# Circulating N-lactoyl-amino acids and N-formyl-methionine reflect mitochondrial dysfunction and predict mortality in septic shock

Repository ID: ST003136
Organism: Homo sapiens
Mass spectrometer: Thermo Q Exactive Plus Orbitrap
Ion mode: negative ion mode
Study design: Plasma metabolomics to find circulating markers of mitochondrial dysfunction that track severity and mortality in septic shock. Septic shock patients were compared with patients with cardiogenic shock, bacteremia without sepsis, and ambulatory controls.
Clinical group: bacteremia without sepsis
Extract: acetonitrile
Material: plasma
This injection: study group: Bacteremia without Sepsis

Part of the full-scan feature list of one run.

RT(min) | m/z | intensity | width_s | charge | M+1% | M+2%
2.63 | 415.159 | 1.6e5 | 18 | - | - | -
2.63 | 158.950 | 1.6e5 | 11 | - | - | -
2.63 | 406.071 | 1.2e5 | 11 | - | - | -
2.63 | 284.268 | 1.2e5 | 12 | - | - | -
2.63 | 496.139 | 1.1e5 | 7 | - | - | -
2.63 | 275.095 | 1.1e5 | 6 | - | - | -
2.63 | 336.160 | 1.0e5 | 11 | - | - | -
2.63 | 329.161 | 9.5e4 | 14 | - | - | -
2.63 | 154.051 | 9.0e4 | 12 | - | - | -
2.63 | 114.934 | 7.4e4 | 18 | - | - | -
2.63 | 469.281 | 6.8e4 | 12 | - | - | -
2.63 | 95.014 | 5.2e4 | 10 | - | - | -
2.63 | 183.060 | 4.9e4 | 12 | - | - | -
2.63 | 182.046 | 4.4e4 | 14 | - | - | -
2.65 | 333.207 | 4.9e5 | 14 | 1 | 22 | -
2.65 | 261.088 | 4.4e5 | 8 | - | - | -
2.65 | 536.266 | 3.1e5 | 19 | 1 | 36 | -
2.65 | 84.009 | 3.1e5 | 27 | - | - | -
2.65 | 235.082 | 2.9e5 | 17 | - | - | -
2.65 | 245.093 | 2.3e5 | 10 | - | - | -
2.65 | 470.288 | 2.3e5 | 12 | 1 | 40 | -
2.65 | 331.156 | 2.2e5 | 12 | - | - | -
2.65 | 118.041 | 2.1e5 | 16 | - | - | -
2.65 | 273.025 | 2.1e5 | 17 | - | - | -
2.65 | 600.228 | 1.9e5 | 14 | - | - | -
2.65 | 173.082 | 1.9e5 | 12 | - | - | -
2.65 | 112.004 | 1.3e5 | 12 | - | - | -
2.65 | 446.291 | 1.2e5 | 10 | - | - | -
2.65 | 482.284 | 8.7e4 | 12 | - | - | -
2.65 | 509.223 | 8.4e4 | 7 | - | - | -
2.65 | 148.040 | 7.9e4 | 60 | - | - | -
2.65 | 99.045 | 7.8e4 | 36 | - | - | -
2.65 | 469.210 | 7.7e4 | 10 | - | - | -
2.65 | 72.017 | 7.4e4 | 8 | - | - | -
2.65 | 618.269 | 6.8e4 | 16 | - | - | -
2.65 | 209.104 | 6.6e4 | 13 | - | - | -
2.65 | 186.113 | 6.4e4 | 14 | - | - | -
2.65 | 134.973 | 5.8e4 | 15 | - | - | -
2.67 | 137.035 | 3.7e5 | 11 | - | - | -
2.67 | 117.051 | 3.2e5 | 5 | - | - | -
2.67 | 143.035 | 3.0e5 | 14 | - | - | -
2.67 | 92.023 | 3.0e5 | 10 | - | - | -
2.67 | 232.975 | 1.6e5 | 10 | - | - | -
2.67 | 215.084 | 1.3e5 | 6 | - | - | -
2.67 | 171.066 | 1.3e5 | 18 | - | - | -
2.67 | 216.033 | 1.2e5 | 10 | - | - | -
2.67 | 454.712 | 1.1e5 | 12 | - | - | -
2.67 | 263.059 | 8.6e4 | 18 | - | - | -
2.67 | 136.052 | 8.0e4 | 25 | - | - | -
2.67 | 105.019 | 7.6e4 | 10 | - | - | -
2.67 | 170.082 | 7.6e4 | 12 | - | - | -
2.67 | 204.971 | 7.5e4 | 17 | - | - | -
2.67 | 214.145 | 7.1e4 | 12 | - | - | -
2.67 | 246.981 | 5.8e4 | 14 | - | - | -
2.67 | 152.035 | 5.0e4 | 8 | - | - | -
2.69 | 143.108 | 5.5e5 | 13 | 1 | 10 | -
2.69 | 663.360 | 2.5e5 | 21 | 1 | 37 | -
2.69 | 780.490 | 2.1e5 | 17 | 1 | 59 | -
2.69 | 213.007 | 1.3e5 | 14 | - | - | -
2.69 | 213.077 | 1.2e5 | 19 | - | - | -
2.69 | 165.078 | 1.2e5 | 13 | - | - | -
2.69 | 140.046 | 1.1e5 | 13 | - | - | -
2.69 | 265.119 | 7.2e4 | 10 | - | - | -
2.69 | 239.105 | 6.7e4 | 11 | - | - | -
2.69 | 211.038 | 4.5e4 | 6 | - | - | -
2.71 | 208.061 | 6.4e5 | 11 | 1 | 9 | -
2.71 | 210.044 | 2.3e5 | 11 | - | - | -
2.71 | 215.014 | 1.2e5 | 16 | - | - | -
2.71 | 219.037 | 1.1e5 | 10 | - | - | -
2.71 | 222.041 | 8.5e4 | 11 | - | - | -
2.71 | 190.994 | 8.3e4 | 17 | - | - | -
2.71 | 194.004 | 6.3e4 | 27 | - | - | -
2.71 | 441.175 | 6.0e4 | 21 | - | - | -
2.71 | 431.101 | 4.9e4 | 18 | - | - | -
2.73 | 164.002 | 4.2e5 | 16 | - | - | -
2.73 | 367.153 | 3.3e5 | 19 | - | - | -
2.73 | 96.009 | 2.9e5 | 24 | - | - | -
2.73 | 142.051 | 2.7e5 | 25 | - | - | -
2.73 | 213.017 | 2.4e5 | 11 | - | - | -
2.73 | 484.283 | 2.2e5 | 11 | 1 | 29 | -
2.73 | 259.099 | 1.4e5 | 10 | - | - | -
2.73 | 369.150 | 1.4e5 | 17 | - | - | -
2.73 | 166.027 | 9.8e4 | 18 | - | - | -
2.73 | 897.620 | 5.9e4 | 7 | - | - | -
2.73 | 444.184 | 4.8e4 | 11 | - | - | -
2.75 | 114.020 | 4.0e5 | 21 | - | - | -
2.75 | 117.059 | 2.8e5 | 25 | - | - | -
2.75 | 96.970 | 2.5e5 | 10 | - | - | -
2.75 | 493.229 | 2.5e5 | 10 | 1 | 21 | -
2.75 | 227.087 | 1.8e5 | 17 | - | - | -
2.75 | 308.071 | 1.8e5 | 13 | 1 | 23 | -
2.75 | 204.051 | 1.7e5 | 17 | - | - | -
2.75 | 570.341 | 1.6e5 | 31 | - | - | -
2.75 | 117.013 | 1.3e5 | 8 | - | - | -
2.75 | 203.042 | 1.1e5 | 10 | - | - | -
2.75 | 122.037 | 9.7e4 | 17 | - | - | -
2.75 | 199.038 | 8.7e4 | 11 | - | - | -
2.75 | 523.203 | 7.8e4 | 17 | - | - | -
2.75 | 558.305 | 7.0e4 | 15 | - | - | -
2.75 | 255.100 | 4.7e4 | 7 | - | - | -
2.77 | 200.017 | 4.0e5 | 17 | - | - | -
2.77 | 165.092 | 2.3e5 | 24 | 1 | 15 | -
2.77 | 125.035 | 1.9e5 | 13 | - | - | -
2.77 | 589.261 | 1.8e5 | 11 | 1 | 29 | -
2.77 | 167.066 | 1.8e5 | 21 | - | - | -
2.77 | 144.066 | 7.1e4 | 24 | - | - | -
2.77 | 349.242 | 6.9e4 | 12 | - | - | -
2.79 | 293.055 | 6.9e5 | 11 | 1 | 12 | 33
2.79 | 257.078 | 5.4e5 | 12 | 1 | 12 | -
2.79 | 205.035 | 3.2e5 | 12 | - | - | -
2.79 | 226.996 | 3.2e5 | 18 | - | - | -
2.79 | 117.061 | 2.9e5 | 13 | - | - | -
2.79 | 511.302 | 1.9e5 | 19 | 1 | 37 | -
2.79 | 117.062 | 9.5e4 | 12 | - | - | -
2.79 | 624.282 | 6.5e4 | 16 | - | - | -
2.79 | 368.156 | 6.2e4 | 18 | - | - | -
2.79 | 99.012 | 5.0e4 | 18 | - | - | -
2.81 | 128.035 | 4.8e5 | 15 | - | - | -
2.81 | 249.061 | 1.9e5 | 12 | - | - | -
2.81 | 203.027 | 1.5e5 | 17 | - | - | -
2.81 | 207.051 | 1.1e5 | 8 | - | - | -
2.81 | 228.993 | 1.1e5 | 18 | - | - | -
2.81 | 282.047 | 9.3e4 | 19 | - | - | -
2.81 | 224.041 | 7.5e4 | 8 | - | - | -
2.81 | 244.028 | 6.9e4 | 13 | - | - | -
2.81 | 345.094 | 5.5e4 | 10 | - | - | -
2.81 | 114.936 | 4.8e4 | 17 | - | - | -
2.81 | 561.315 | 4.3e4 | 16 | - | - | -
2.83 | 197.007 | 2.7e5 | 17 | - | - | -
2.83 | 172.022 | 1.8e5 | 23 | - | - | -
2.83 | 252.072 | 1.8e5 | 11 | - | - | -
2.83 | 279.108 | 1.3e5 | 8 | - | - | -
2.83 | 320.073 | 1.3e5 | 8 | - | - | -
2.83 | 163.061 | 1.0e5 | 11 | - | - | -
2.83 | 210.088 | 8.7e4 | 10 | - | - | -
2.83 | 317.099 | 7.2e4 | 11 | - | - | -
2.83 | 290.070 | 4.5e4 | 12 | - | - | -
2.83 | 281.089 | 4.3e4 | 18 | - | - | -
2.85 | 169.012 | 2.5e5 | 23 | - | - | -
2.85 | 340.104 | 6.4e4 | 6 | - | - | -
2.85 | 281.124 | 4.7e4 | 11 | - | - | -
2.85 | 104.026 | 4.6e4 | 24 | - | - | -
2.87 | 143.108 | 5.6e5 | 10 | - | - | -
2.87 | 394.172 | 2.4e5 | 17 | 1 | 20 | -
2.87 | 227.054 | 1.1e5 | 17 | - | - | -
2.87 | 191.108 | 6.0e4 | 31 | - | - | -
2.87 | 218.989 | 5.8e4 | 17 | - | - | -
2.87 | 235.119 | 4.2e4 | 12 | - | - | -
2.89 | 117.052 | 3.2e5 | 8 | - | - | -
2.89 | 117.052 | 3.2e5 | 17 | - | - | -
2.89 | 119.060 | 2.8e5 | 25 | - | - | -
2.89 | 221.999 | 8.0e4 | 17 | - | - | -
2.89 | 572.243 | 7.7e4 | 18 | - | - | -
2.89 | 230.064 | 7.4e4 | 18 | - | - | -
2.89 | 101.013 | 6.3e4 | 22 | - | - | -
2.89 | 144.967 | 4.6e4 | 22 | - | - | -
2.89 | 215.990 | 4.5e4 | 12 | - | - | -
2.91 | 229.002 | 7.6e4 | 23 | - | - | -
2.93 | 117.098 | 1.3e5 | 17 | - | - | -
2.93 | 117.041 | 7.1e4 | 7 | - | - | -
2.93 | 217.089 | 6.4e4 | 11 | - | - | -
2.95 | 83.025 | 1.1e6 | 73 | - | - | -
2.95 | 117.060 | 3.0e5 | 25 | 1 | 10 | 19
2.95 | 127.001 | 1.9e5 | 29 | - | - | -
2.95 | 199.059 | 1.6e5 | 17 | - | - | -
2.95 | 331.192 | 1.3e5 | 29 | - | - | -
2.95 | 300.039 | 1.2e5 | 43 | - | - | -
2.95 | 465.209 | 1.2e5 | 10 | - | - | -
2.95 | 130.011 | 9.1e4 | 23 | - | - | -
2.95 | 267.108 | 8.8e4 | 8 | - | - | -
2.95 | 734.396 | 6.5e4 | 7 | - | - | -
2.95 | 117.064 | 4.4e4 | 15 | - | - | -
2.97 | 151.061 | 2.8e5 | 11 | - | - | -
2.97 | 93.010 | 1.6e5 | 136 | - | - | -
2.97 | 125.024 | 1.2e5 | 30 | - | - | -
2.97 | 99.012 | 4.9e4 | 10 | - | - | -
2.97 | 571.345 | 4.9e4 | 16 | - | - | -
2.99 | 217.108 | 1.9e5 | 33 | - | - | -
2.99 | 418.142 | 1.7e5 | 10 | - | - | -
2.99 | 149.082 | 1.3e5 | 11 | - | - | -
2.99 | 421.152 | 1.1e5 | 10 | - | - | -
2.99 | 215.092 | 9.6e4 | 35 | - | - | -
2.99 | 594.241 | 9.2e4 | 10 | - | - | -
2.99 | 640.333 | 7.0e4 | 8 | - | - | -
2.99 | 87.012 | 6.6e4 | 17 | - | - | -
2.99 | 662.310 | 6.1e4 | 8 | - | - | -
2.99 | 209.103 | 4.9e4 | 8 | - | - | -
2.99 | 448.189 | 4.6e4 | 8 | - | - | -
2.99 | 324.095 | 4.4e4 | 6 | - | - | -
3.01 | 147.066 | 8.7e5 | 28 | 1 | 6 | -
3.01 | 284.089 | 8.2e5 | 11 | 1 | 12 | -
3.01 | 159.030 | 6.2e5 | 32 | - | - | -
3.01 | 135.045 | 1.8e5 | 14 | - | - | -
3.01 | 341.110 | 1.4e5 | 11 | - | - | -
3.01 | 619.254 | 1.1e5 | 8 | - | - | -
3.01 | 191.010 | 7.6e4 | 10 | - | - | -
3.01 | 665.347 | 7.5e4 | 7 | - | - | -
3.01 | 239.060 | 4.6e4 | 23 | - | - | -
3.03 | 393.121 | 3.6e5 | 12 | 1 | 23 | -
3.03 | 97.041 | 2.5e5 | 112 | - | - | -
